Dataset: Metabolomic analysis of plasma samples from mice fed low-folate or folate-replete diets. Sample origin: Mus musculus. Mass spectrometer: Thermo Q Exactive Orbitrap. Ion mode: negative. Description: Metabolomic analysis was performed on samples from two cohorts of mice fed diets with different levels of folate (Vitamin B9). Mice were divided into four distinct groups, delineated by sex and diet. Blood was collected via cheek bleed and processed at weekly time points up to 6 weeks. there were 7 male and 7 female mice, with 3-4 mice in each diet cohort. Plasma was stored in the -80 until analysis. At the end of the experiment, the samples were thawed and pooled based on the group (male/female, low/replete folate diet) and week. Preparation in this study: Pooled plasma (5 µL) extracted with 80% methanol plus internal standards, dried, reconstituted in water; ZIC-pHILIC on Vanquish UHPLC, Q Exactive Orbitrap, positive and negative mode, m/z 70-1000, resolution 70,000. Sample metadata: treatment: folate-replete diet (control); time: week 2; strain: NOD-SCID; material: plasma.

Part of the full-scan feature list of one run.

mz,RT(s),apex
337.899,260,3.7e4
75.009,261,5.9e4
134.048,261,4.9e4
419.114,261,3.4e4
82.041,261,3.4e4
112.041,262,2.7e5
200.003,262,1.5e5
272.884,262,3.7e4
461.161,263,4.2e4
320.897,263,4.0e4
132.057,264,6.2e4
358.881,264,4.2e4
151.007,266,5.7e4
197.959,266,5.3e4
215.104,267,2.8e5
387.142,268,1.6e5
273.081,268,6.9e4
259.921,268,5.0e4
338.137,269,9.0e4
197.155,269,8.8e4
223.076,270,9.2e4
298.914,270,8.9e4
86.025,270,7.2e4
216.108,270,3.4e4
400.055,273,9.1e4
87.006,273,6.6e4
219.088,273,5.4e4
185.013,274,4.9e4
150.018,275,4.1e4
385.166,276,5.0e4
348.043,278,3.5e5
256.156,278,7.5e4
195.034,278,7.2e4
260.919,278,3.4e4
110.976,279,1.7e5
202.073,279,1.3e5
293.117,279,1.0e5
371.145,280,8.7e4
99.009,281,6.1e4
115.071,282,4.3e5
220.937,282,6.7e4
322.078,282,4.6e4
286.142,284,4.3e4
144.031,284,4.1e4
129.020,285,8.3e4
221.031,286,4.9e4
392.070,286,4.3e4
110.036,287,5.4e4
160.062,288,1.3e5
219.107,288,1.3e5
188.057,288,4.0e4
147.067,291,2.1e5
117.020,291,1.3e5
418.148,291,4.7e4
174.056,291,3.5e4
143.035,292,1.1e5
114.020,292,8.8e4
221.007,292,4.1e4
339.157,292,3.5e4
116.960,293,3.7e4
184.062,295,4.2e4
495.118,297,8.6e4
164.003,297,5.0e4
424.018,297,4.5e4
293.079,297,4.4e4
174.091,297,4.1e4
481.195,297,3.8e4
425.014,298,1.6e5
227.129,298,6.6e4
88.041,298,5.5e4
135.971,298,3.4e4
279.040,299,2.9e5
327.025,299,2.7e5
351.134,299,1.7e5
130.051,299,1.2e5
336.131,299,5.8e4
709.379,299,4.7e4
90.954,299,4.6e4
454.151,299,3.7e4
417.167,299,3.5e4
338.038,300,4.2e5
82.954,300,3.4e5
348.065,300,2.0e5
361.161,300,1.5e5
265.045,300,9.9e4
204.065,300,9.6e4
329.021,300,8.6e4
174.094,300,5.7e4
137.025,300,3.7e4
122.025,300,3.4e4
418.169,301,2.9e5
306.059,301,1.8e5
165.069,301,6.2e4
375.161,301,6.2e4
410.089,302,2.0e5
84.951,302,1.2e5
281.037,302,1.0e5
214.092,302,4.4e4
168.023,302,4.2e4
383.078,302,3.8e4
200.057,302,3.8e4
120.997,302,3.4e4
156.076,304,2.8e5
168.014,304,2.1e5
190.073,304,4.9e4
425.121,305,2.4e5
420.185,305,7.2e4
433.107,305,4.5e4
166.013,305,3.9e4
119.050,305,3.5e4
167.022,306,2.1e5
410.158,306,1.2e5
264.001,306,9.8e4
84.009,306,5.7e4
210.045,306,4.5e4
167.018,306,4.2e4
96.985,306,4.1e4
427.030,307,3.5e4
91.789,307,3.4e4
135.045,308,1.7e5
163.041,308,1.1e5
79.957,308,8.5e4
164.080,308,7.9e4
174.041,308,6.4e4
427.138,308,4.6e4
159.030,308,3.7e4
245.078,310,4.5e5
267.060,310,5.2e4
363.003,310,4.7e4
144.067,310,3.5e4
281.055,311,5.0e4
175.025,313,8.6e4
174.096,313,5.1e4
130.932,313,4.3e4
326.126,315,1.1e5
355.017,315,8.8e4
172.062,317,3.8e4
467.142,317,3.6e4
269.067,318,2.1e5
117.037,318,1.8e5
122.968,318,4.6e4
116.040,318,4.5e4
135.067,318,4.0e4
142.051,319,1.5e5
132.997,319,5.3e4
133.051,320,1.3e5
104.044,320,8.3e4
198.866,320,6.1e4
188.940,320,3.4e4
226.084,321,1.6e5
195.014,321,4.2e4
337.151,323,6.0e4
220.977,324,1.2e5
292.892,324,3.4e4
377.144,324,3.4e4
110.036,325,4.2e4
244.120,326,5.5e4
253.120,327,1.8e5
96.978,327,1.7e5
309.120,327,7.0e4
263.024,329,8.9e4
110.025,329,6.6e4
174.955,329,4.9e4
284.126,331,1.1e5
150.023,331,4.7e4
343.065,331,4.2e4
215.129,331,3.7e4
360.125,332,9.0e4
164.036,332,4.9e4
194.119,332,4.7e4
162.961,332,4.4e4
296.764,332,4.3e4
98.398,332,4.1e4
225.114,332,3.5e4
134.865,333,3.3e5
292.141,333,2.5e5
74.025,333,3.8e4
139.007,334,4.8e5
887.567,334,2.7e5
125.900,334,2.4e5
243.124,334,2.0e5
428.289,334,1.5e5
419.012,334,8.0e4
310.130,334,7.9e4
386.183,334,6.8e4
239.112,334,5.7e4
884.543,334,5.6e4
342.168,334,5.2e4
199.073,334,4.2e4
194.940,334,3.4e4
214.833,336,3.3e5
89.046,336,1.6e5
136.864,336,1.5e5
200.062,336,1.1e5
265.149,336,1.0e5
173.958,336,7.4e4
208.935,336,6.6e4
213.186,336,4.5e4
185.046,336,3.7e4
223.799,337,4.2e5
